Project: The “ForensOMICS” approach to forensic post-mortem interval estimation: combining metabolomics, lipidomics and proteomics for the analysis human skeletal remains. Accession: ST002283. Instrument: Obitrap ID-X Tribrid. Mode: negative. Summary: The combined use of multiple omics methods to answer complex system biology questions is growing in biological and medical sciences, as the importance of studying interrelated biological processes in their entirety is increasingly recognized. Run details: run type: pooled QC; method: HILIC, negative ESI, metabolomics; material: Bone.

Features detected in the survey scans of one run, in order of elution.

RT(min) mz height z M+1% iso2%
2.95 369.299 4.4e4 - - -
2.96 360.266 1.9e5 1 26 37
2.96 633.471 1.3e5 1 44 -
2.96 639.537 1.3e5 1 47 -
2.96 365.245 9.7e4 - - -
2.96 571.434 8.9e4 1 36 -
2.96 495.403 8.3e4 - - -
2.96 821.602 7.3e4 - - -
2.96 409.367 5.5e4 - - -
2.96 739.533 4.9e4 - - -
2.96 763.534 4.7e4 - - -
2.96 575.407 4.6e4 - - -
2.97 707.496 1.1e5 1 36 -
2.97 835.166 8.3e4 1 83 62
2.97 947.584 7.1e4 1 73 -
2.97 682.456 6.6e4 - - -
2.97 644.464 5.5e4 - - -
2.98 577.445 1.2e5 1 39 -
2.98 702.478 9.0e4 1 42 -
2.98 701.419 8.5e4 - - -
2.98 993.589 8.0e4 - - -
2.98 881.170 7.6e4 - - -
2.98 387.201 7.0e4 - - -
2.98 438.287 6.5e4 - - -
2.98 627.053 5.5e4 1 49 -
2.98 674.146 4.5e4 - - -
2.98 673.444 4.4e4 - - -
2.99 645.128 2.1e5 1 62 79
2.99 505.424 2.0e5 1 33 -
2.99 728.498 1.6e5 - - -
2.99 407.187 1.6e5 - - -
2.99 387.095 1.6e5 1 32 22
2.99 579.461 1.5e5 - - -
2.99 592.490 1.3e5 - - -
2.99 655.461 1.2e5 - - -
2.99 648.368 1.1e5 - - -
2.99 439.282 9.9e4 1 31 -
2.99 385.331 9.0e4 - - -
2.99 731.439 8.7e4 1 57 -
2.99 672.147 7.9e4 - - -
2.99 701.162 7.9e4 - - -
2.99 600.374 7.6e4 - - -
2.99 688.389 7.3e4 1 53 -
2.99 700.466 7.2e4 - - -
2.99 536.197 7.0e4 - - -
2.99 411.268 6.9e4 - - -
2.99 473.305 6.6e4 - - -
2.99 673.147 6.2e4 - - -
2.99 431.190 6.2e4 - - -
2.99 1010.580 6.2e4 1 85 -
2.99 665.509 5.9e4 - - -
2.99 806.580 5.8e4 - - -
2.99 384.873 5.2e4 - - -
2.99 742.473 5.2e4 - - -
2.99 698.446 5.2e4 - - -
2.99 494.151 4.8e4 - - -
2.99 716.456 4.8e4 1 59 -
2.99 655.419 4.7e4 - - -
2.99 561.302 4.7e4 - - -
2.99 676.389 4.5e4 - - -
2.99 650.422 4.5e4 - - -
2.99 534.282 4.3e4 - - -
2.99 559.306 4.3e4 - - -
3.00 537.378 2.4e5 1 35 -
3.00 552.365 1.1e5 - - -
3.00 983.561 8.8e4 1 60 -
3.00 423.346 6.8e4 - - -
3.00 633.340 5.6e4 - - -
3.00 725.427 5.0e4 - - -
3.01 384.310 5.8e4 - - -
3.01 751.443 4.9e4 - - -
3.01 374.281 4.5e4 - - -
3.02 391.260 7.8e4 - - -
3.02 602.389 6.1e4 - - -
3.04 527.393 1.7e5 1 39 -
3.04 416.282 9.7e4 - - -
3.04 419.351 6.4e4 - - -
3.04 467.336 6.0e4 - - -
3.04 485.316 5.0e4 - - -
3.06 791.565 9.4e4 - - -
3.06 625.164 4.3e4 - - -
3.07 667.530 8.4e4 - - -
3.07 375.273 5.8e4 - - -
3.07 429.264 4.5e4 - - -
3.08 635.408 9.3e4 1 42 -
3.08 530.368 6.0e4 1 47 -
3.09 369.172 1.9e5 1 25 -
3.09 495.367 7.3e4 - - -
3.09 674.493 6.5e4 1 35 -
3.09 369.084 6.4e4 - - -
3.09 510.389 4.5e4 1 44 -
3.10 521.419 8.5e4 - - -
3.10 473.332 7.3e4 - - -
3.10 693.546 4.7e4 - - -
3.10 792.568 4.4e4 - - -
3.11 532.300 6.4e4 - - -
3.11 401.289 5.5e4 - - -
3.11 821.574 4.4e4 - - -
3.12 805.173 2.0e5 1 68 56
3.12 977.596 6.7e4 1 54 -
3.12 994.584 5.2e4 1 62 -
3.13 967.566 5.9e4 1 82 58
3.14 881.171 2.2e5 1 73 66
3.14 507.440 6.5e4 1 35 -
3.15 369.299 1.6e5 1 22 -
3.15 655.419 7.9e4 1 32 -
3.15 899.162 7.1e4 1 68 27
3.15 898.162 5.4e4 - - -
3.15 395.187 5.3e4 - - -
3.15 435.346 5.1e4 - - -
3.15 465.339 5.0e4 - - -
3.15 995.148 4.8e4 1 90 69
3.15 437.268 4.5e4 - - -
3.16 671.450 1.3e5 1 41 42
3.16 493.334 1.0e5 1 35 -
3.16 459.346 9.2e4 1 33 -
3.18 590.445 7.6e4 - - -
3.18 817.580 6.9e4 1 51 -
3.18 531.407 6.3e4 1 40 -
3.18 795.456 6.0e4 1 61 -
3.18 385.294 4.9e4 - - -
3.18 873.606 4.6e4 - - -
3.19 370.273 1.8e5 1 31 -
3.19 772.374 6.8e4 - - -
3.19 451.341 5.5e4 - - -
3.19 705.454 4.8e4 1 62 -
3.20 559.344 7.4e4 - - -
3.20 466.328 5.8e4 - - -
3.21 485.315 1.9e5 1 49 -
3.21 537.320 1.2e5 1 42 -
3.22 473.315 9.4e4 1 34 -
3.22 997.554 8.1e4 1 65 48
3.22 1011.589 4.9e4 1 50 -
3.22 1127.640 4.5e4 1 77 -
3.23 445.258 8.0e4 1 31 -
3.23 698.469 7.1e4 - - -
3.23 1024.577 5.5e4 1 81 40
3.24 576.469 2.0e5 - - -
3.24 467.409 7.8e4 1 32 -
3.24 821.470 6.3e4 1 60 55
3.24 579.425 4.9e4 - - -
3.24 775.482 4.3e4 - - -
3.25 707.495 2.2e5 1 47 -
3.25 730.327 4.9e4 1 74 -
3.26 442.352 5.1e4 - - -
3.26 773.376 4.5e4 1 59 -
3.27 568.464 2.1e5 - - -
3.27 697.465 9.8e4 - - -
3.27 1145.595 8.7e4 1 75 62
3.27 865.425 7.0e4 - - -
3.27 521.325 6.8e4 - - -
3.27 423.346 5.7e4 - - -
3.27 713.426 5.4e4 - - -
3.27 396.289 5.4e4 - - -
3.27 857.610 4.4e4 - - -
3.28 797.438 1.4e5 1 43 -
3.28 707.467 8.6e4 1 62 -
3.28 1187.959 8.2e4 1 66 -
3.28 691.447 7.5e4 - - -
3.28 412.121 4.8e4 - - -
3.30 763.481 9.3e4 - - -
3.30 734.504 6.4e4 - - -
3.30 593.521 4.5e4 - - -
3.30 723.433 4.5e4 - - -
3.31 809.471 2.4e5 1 57 17
3.31 677.432 1.1e5 - - -
3.31 593.532 6.4e4 - - -
3.32 753.458 1.9e5 1 49 -
3.32 827.495 1.1e5 1 51 -
3.32 801.479 8.5e4 1 51 -
3.32 651.435 7.1e4 - - -
3.33 712.484 1.5e5 - - -
3.33 648.518 1.4e5 1 36 -
3.33 675.387 9.8e4 - - -
3.33 849.199 9.7e4 1 78 96
3.33 807.594 8.1e4 - - -
3.33 354.279 7.3e4 - - -
3.33 693.402 4.7e4 1 53 -
3.34 467.304 1.2e5 - - -
3.34 795.595 9.3e4 1 64 -
3.34 627.438 7.9e4 1 65 -
3.34 719.482 7.5e4 - - -
3.34 654.457 6.7e4 - - -
3.34 746.504 6.3e4 - - -
3.34 438.287 5.7e4 - - -
3.34 649.488 5.2e4 - - -
3.34 688.389 5.0e4 - - -
3.34 1019.698 4.8e4 - - -
3.34 484.326 4.6e4 - - -
3.35 677.473 2.5e5 1 44 64
3.35 659.399 2.4e5 - - -
3.35 483.300 2.2e5 1 40 -
3.35 557.455 2.0e5 1 38 -
3.35 620.454 2.0e5 1 28 -
3.35 579.461 1.9e5 1 39 -
3.35 381.193 1.9e5 - - -
3.35 569.334 1.9e5 - - -
3.35 547.435 1.8e5 1 40 -
3.35 468.313 1.6e5 - - -
3.35 439.282 1.5e5 1 23 -
3.35 730.437 1.3e5 - - -
3.35 439.352 1.3e5 1 35 -
3.35 925.751 1.3e5 1 94 -
3.35 729.623 1.2e5 1 59 105
3.35 1033.599 1.2e5 1 72 -
3.35 709.487 1.1e5 1 55 -
3.35 778.526 1.1e5 1 79 -
3.35 643.491 1.0e5 1 45 -
3.35 618.479 1.0e5 - - -
3.35 933.759 9.9e4 1 57 -
3.35 409.367 9.5e4 - - -
3.35 431.191 9.3e4 - - -
3.35 411.268 9.0e4 - - -
3.35 772.483 8.2e4 - - -
3.35 523.362 7.2e4 - - -
3.35 586.444 7.2e4 - - -
3.35 720.487 6.7e4 - - -
3.35 903.690 6.5e4 1 57 -
3.35 831.596 6.3e4 - - -
3.35 511.331 6.1e4 - - -
3.35 617.182 5.9e4 - - -
3.35 569.467 5.1e4 - - -
3.35 513.298 5.0e4 - - -
3.35 684.422 5.0e4 - - -
3.35 782.579 5.0e4 - - -
3.35 469.127 4.9e4 - - -
3.35 597.584 4.8e4 - - -
3.35 1073.855 4.7e4 1 74 -
3.35 605.438 4.7e4 - - -
3.35 429.323 4.5e4 - - -
3.36 592.295 1.7e5 1 57 -
3.36 381.336 1.5e5 1 25 -
3.36 691.534 1.4e5 - - -
3.36 755.491 8.7e4 - - -
3.36 725.479 8.6e4 1 64 -
3.36 503.406 7.6e4 - - -
3.36 527.288 7.4e4 - - -
3.36 406.269 6.7e4 - - -
3.36 517.472 6.5e4 - - -
3.36 602.443 6.3e4 - - -
3.36 451.175 6.3e4 - - -
3.36 475.155 6.0e4 - - -
3.36 753.539 5.8e4 1 61 -
3.36 1047.634 5.4e4 1 73 -
3.36 808.598 5.4e4 - - -
3.36 1037.706 5.3e4 - - -
3.36 687.575 5.3e4 - - -
3.36 377.243 5.1e4 - - -
3.36 735.503 4.5e4 - - -
3.36 544.420 4.4e4 - - -
3.37 541.373 8.9e4 - - -
3.37 683.469 5.7e4 - - -
3.37 698.527 4.5e4 - - -
3.38 617.476 2.2e5 - - -
3.38 729.512 2.2e5 - - -
3.38 403.287 1.4e5 1 33 -
3.38 390.890 1.2e5 - - -
3.38 740.602 7.2e4 1 69 -
3.38 497.315 6.0e4 - - -
3.38 594.852 5.8e4 - - -
3.39 405.266 2.4e5 - - -
3.39 685.487 2.2e5 1 37 -
3.39 619.491 2.2e5 1 38 -
3.39 523.435 1.9e5 1 34 -
3.39 641.105 1.8e5 1 63 39
3.39 402.161 1.7e5 1 24 30
3.39 433.294 1.6e5 1 34 -
3.39 447.346 1.4e5 1 36 -
3.39 712.508 1.1e5 - - -
3.39 356.323 8.9e4 - - -
3.39 457.388 8.5e4 - - -
3.39 660.398 8.3e4 - - -
3.39 692.537 7.5e4 - - -
3.39 477.156 7.5e4 - - -
3.39 845.610 7.1e4 - - -
3.39 526.865 7.0e4 - - -
3.39 693.492 6.7e4 - - -
3.39 987.613 6.4e4 1 41 -
3.39 685.169 5.7e4 - - -
3.39 636.483 5.7e4 - - -
3.39 756.493 5.4e4 - - -
3.39 396.257 5.4e4 - - -
3.39 640.298 5.3e4 - - -
3.39 474.156 5.3e4 - - -
3.39 422.111 5.1e4 - - -
3.39 686.512 5.1e4 - - -
3.39 583.213 4.9e4 - - -
3.39 421.279 4.8e4 - - -
3.39 473.156 4.7e4 - - -
3.39 1021.601 4.6e4 - - -
3.39 832.599 4.5e4 - - -
3.39 669.458 4.4e4 - - -
3.40 1007.582 2.3e5 1 70 22
3.40 419.351 1.6e5 1 30 -
3.40 839.622 1.0e5 - - -
3.40 545.313 1.0e5 1 34 -
3.40 570.337 8.2e4 - - -
3.40 959.773 7.2e4 1 72 -
3.40 675.502 6.2e4 - - -
3.40 555.333 5.3e4 - - -
3.40 993.657 4.7e4 - - -
3.40 436.386 4.5e4 - - -
3.40 682.494 4.3e4 - - -
3.41 723.466 2.1e5 1 41 -
3.41 641.552 2.0e5 1 43 16
3.41 763.642 1.2e5 - - -
3.41 385.192 9.8e4 - - -
3.41 458.877 9.4e4 - - -
3.41 509.315 8.6e4 - - -
3.41 483.326 8.5e4 - - -
3.41 397.087 6.9e4 - - -
3.41 697.524 6.7e4 - - -
3.41 509.455 5.6e4 - - -
3.41 494.328 5.5e4 - - -
3.41 549.195 4.9e4 - - -
3.41 619.564 4.9e4 - - -
3.41 951.781 4.8e4 - - -
3.41 765.548 4.8e4 1 68 -
3.41 789.658 4.7e4 - - -
3.41 441.279 4.4e4 - - -
3.42 466.301 9.3e4 - - -
3.42 755.637 6.3e4 - - -
3.42 355.284 5.4e4 - - -
3.42 773.485 5.4e4 - - -
3.42 415.232 5.4e4 - - -
3.42 649.371 5.1e4 - - -
3.42 505.354 5.0e4 - - -
3.43 517.388 2.4e5 1 44 -
3.43 711.479 2.2e5 - - -
3.43 577.412 1.7e5 1 41 -
3.43 495.367 1.0e5 - - -
3.43 675.458 9.0e4 1 44 -
3.43 717.468 7.9e4 - - -
3.43 495.415 7.7e4 - - -
3.43 606.321 6.4e4 1 50 -
3.43 603.438 6.1e4 - - -
3.43 497.419 5.0e4 - - -
3.43 1027.682 4.6e4 - - -
3.44 362.281 2.2e5 1 25 42
3.44 702.479 2.2e5 - - -
3.44 509.383 2.1e5 1 42 -
3.44 728.496 1.7e5 - - -
3.44 435.382 1.5e5 - - -
3.44 781.505 1.2e5 1 43 -
3.44 499.354 1.2e5 1 35 34
3.44 718.472 9.6e4 1 72 -
3.44 744.488 8.9e4 - - -
3.44 585.432 7.6e4 - - -
3.44 840.625 7.0e4 - - -
3.44 731.439 6.1e4 1 67 -
3.44 650.366 5.6e4 - - -
3.44 850.609 5.6e4 - - -
3.44 561.300 5.4e4 - - -
3.44 521.455 4.9e4 - - -
3.44 469.318 4.8e4 - - -
3.45 372.310 2.0e5 1 26 -
3.45 395.264 1.0e5 - - -
3.45 411.382 8.4e4 - - -
3.45 681.492 8.3e4 - - -
3.45 531.344 7.4e4 - - -
3.45 738.500 7.1e4 1 62 -
3.45 389.300 6.6e4 - - -
3.45 558.362 5.3e4 - - -
3.45 493.294 4.7e4 - - -
3.46 675.388 9.5e4 1 48 -
3.46 635.448 4.8e4 - - -
3.47 604.459 2.3e5 1 39 -
3.47 639.354 1.3e5 1 54 -
3.47 564.388 6.4e4 - - -
3.47 835.485 4.8e4 - - -
3.47 823.486 9.3e4 1 56 77
3.47 909.183 6.1e4 1 76 76
3.48 753.459 1.2e5 1 54 22
3.48 849.606 9.4e4 - - -
3.48 593.366 5.0e4 - - -
3.49 827.494 1.4e5 1 58 -
3.49 693.401 4.3e4 1 58 -
3.50 403.262 1.8e5 1 29 -
3.50 369.336 1.8e5 1 35 -
3.50 834.615 6.8e4 - - -
3.50 543.488 6.6e4 1 50 -
3.50 678.454 6.5e4 - - -
3.50 658.431 6.0e4 1 39 -
3.50 875.621 5.7e4 - - -
3.51 372.289 1.3e5 1 38 -
3.51 797.162 6.9e4 1 51 35
3.53 752.515 1.3e5 - - -
3.53 507.440 7.4e4 - - -
3.53 524.370 5.0e4 - - -
3.53 456.345 4.5e4 - - -
3.54 803.512 1.0e5 1 42 23
3.54 774.536 6.6e4 1 52 -
3.54 622.509 6.3e4 - - -
3.55 797.439 1.3e5 1 34 -
3.55 453.368 7.6e4 1 32 -
3.55 730.454 6.4e4 - - -
3.55 461.398 4.7e4 - - -
3.56 833.611 1.6e5 - - -
3.56 753.517 7.6e4 - - -
3.56 708.471 7.3e4 1 49 -
